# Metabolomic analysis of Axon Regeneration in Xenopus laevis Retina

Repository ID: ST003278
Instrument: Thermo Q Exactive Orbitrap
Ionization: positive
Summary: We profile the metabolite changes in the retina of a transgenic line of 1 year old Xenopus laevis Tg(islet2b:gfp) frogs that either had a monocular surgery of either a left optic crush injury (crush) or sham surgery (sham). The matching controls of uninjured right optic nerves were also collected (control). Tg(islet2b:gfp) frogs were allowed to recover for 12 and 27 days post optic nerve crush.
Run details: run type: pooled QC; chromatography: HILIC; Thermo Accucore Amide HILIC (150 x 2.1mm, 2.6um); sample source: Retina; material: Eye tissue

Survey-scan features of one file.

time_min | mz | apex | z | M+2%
3.38 | 786.5994 | 8.0e5 | 1 | -
3.38 | 744.5884 | 2.3e5 | 1 | -
3.38 | 371.3260 | 1.0e5 | - | -
3.38 | 772.5829 | 9.6e4 | - | -
3.40 | 84.5083 | 4.9e5 | - | -
3.40 | 81.3938 | 4.7e5 | - | -
3.40 | 704.5209 | 3.9e5 | 1 | -
3.40 | 754.5366 | 2.7e5 | 1 | -
3.40 | 84.6198 | 2.0e5 | - | -
3.40 | 81.5053 | 1.9e5 | - | -
3.40 | 716.5572 | 1.7e5 | - | -
3.40 | 339.2002 | 1.6e5 | - | -
3.40 | 84.5076 | 1.6e5 | - | -
3.40 | 84.2844 | 1.5e5 | - | -
3.40 | 764.5573 | 1.4e5 | 1 | -
3.40 | 552.3729 | 1.0e5 | - | -
3.41 | 746.6042 | 1.1e6 | 1 | -
3.41 | 788.6159 | 3.9e5 | 1 | 17
3.41 | 718.5732 | 3.8e5 | - | -
3.43 | 706.5368 | 6.9e5 | 1 | 15
3.43 | 186.1485 | 3.7e5 | - | -
3.43 | 195.1489 | 3.3e5 | - | -
3.43 | 194.1536 | 1.9e5 | - | -
3.43 | 184.1692 | 1.3e5 | - | -
3.43 | 596.3992 | 1.1e5 | - | -
3.43 | 164.0563 | 1.0e5 | - | -
3.43 | 205.1332 | 9.7e4 | - | -
3.45 | 225.0715 | 9.9e5 | - | -
3.45 | 219.1487 | 8.8e5 | - | -
3.45 | 83.0564 | 3.4e5 | - | -
3.45 | 198.1848 | 3.4e5 | - | -
3.45 | 200.1657 | 1.8e5 | - | -
3.45 | 272.2770 | 1.5e5 | - | -
3.45 | 83.0744 | 1.0e5 | - | -
3.45 | 166.1435 | 9.6e4 | - | -
3.45 | 100.0760 | 8.7e4 | - | -
3.45 | 81.6177 | 8.2e4 | - | -
3.47 | 136.1119 | 6.7e5 | - | -
3.47 | 748.6104 | 1.6e5 | - | -
3.47 | 106.0528 | 9.5e4 | - | -
3.48 | 719.5763 | 2.1e5 | - | -
3.48 | 96.0577 | 1.1e5 | - | -
3.48 | 191.1539 | 9.2e4 | - | -
3.50 | 178.1336 | 9.0e4 | - | -
3.52 | 526.2681 | 1.6e5 | - | -
3.52 | 74.0980 | 1.2e5 | - | -
3.52 | 137.1152 | 8.5e4 | - | -
3.54 | 120.0557 | 3.9e5 | - | -
3.54 | 908.5416 | 1.9e5 | 1 | -
3.54 | 95.0623 | 9.5e4 | - | -
3.55 | 529.3005 | 2.9e5 | - | -
3.55 | 472.3410 | 1.5e5 | - | -
3.55 | 79.0422 | 1.4e5 | - | -
3.55 | 385.2726 | 8.8e4 | - | -
3.57 | 880.5104 | 1.1e6 | 1 | -
3.57 | 210.1484 | 8.1e5 | 1 | -
3.57 | 555.3626 | 1.5e5 | - | -
3.57 | 216.1954 | 1.4e5 | - | -
3.57 | 180.1380 | 9.9e4 | - | -
3.59 | 568.3115 | 1.3e5 | - | -
3.61 | 84.0579 | 8.4e5 | - | -
3.61 | 529.3108 | 2.4e5 | - | -
3.61 | 448.3410 | 1.9e5 | - | -
3.61 | 385.3780 | 8.6e4 | - | -
3.61 | 131.5713 | 8.6e4 | - | -
3.61 | 464.3126 | 8.4e4 | - | -
3.62 | 426.3568 | 3.7e5 | 1 | -
3.62 | 220.1521 | 2.1e5 | - | -
3.62 | 526.3120 | 1.8e5 | - | -
3.62 | 504.3074 | 1.7e5 | - | -
3.62 | 94.0529 | 1.4e5 | - | -
3.62 | 530.3231 | 1.1e5 | - | -
3.62 | 524.2758 | 8.6e4 | - | -
3.64 | 83.0566 | 3.6e5 | - | -
3.64 | 883.5304 | 1.9e5 | - | -
3.64 | 100.1140 | 1.3e5 | - | -
3.64 | 83.0809 | 1.1e5 | - | -
3.66 | 528.3075 | 8.5e5 | - | -
3.66 | 300.2010 | 6.7e5 | - | -
3.66 | 578.9044 | 5.9e5 | - | -
3.66 | 133.0759 | 5.6e5 | - | -
3.66 | 378.1972 | 5.5e5 | 1 | -
3.66 | 564.8888 | 5.2e5 | - | -
3.66 | 180.0587 | 4.1e5 | - | -
3.66 | 554.9042 | 3.9e5 | - | -
3.66 | 199.0008 | 3.5e5 | - | -
3.66 | 460.2683 | 3.4e5 | - | -
3.66 | 432.2372 | 2.9e5 | - | -
3.66 | 100.0396 | 2.9e5 | - | -
3.66 | 478.2918 | 2.6e5 | - | -
3.66 | 372.2584 | 2.5e5 | - | -
3.66 | 514.3150 | 2.4e5 | - | -
3.66 | 328.2322 | 2.2e5 | - | -
3.66 | 284.2060 | 2.1e5 | - | -
3.66 | 416.2845 | 1.9e5 | - | -
3.66 | 537.8773 | 1.8e5 | - | -
3.66 | 574.9102 | 1.8e5 | - | -
3.66 | 420.3310 | 1.5e5 | - | -
3.66 | 548.2736 | 1.4e5 | - | -
3.66 | 200.9963 | 1.4e5 | - | -
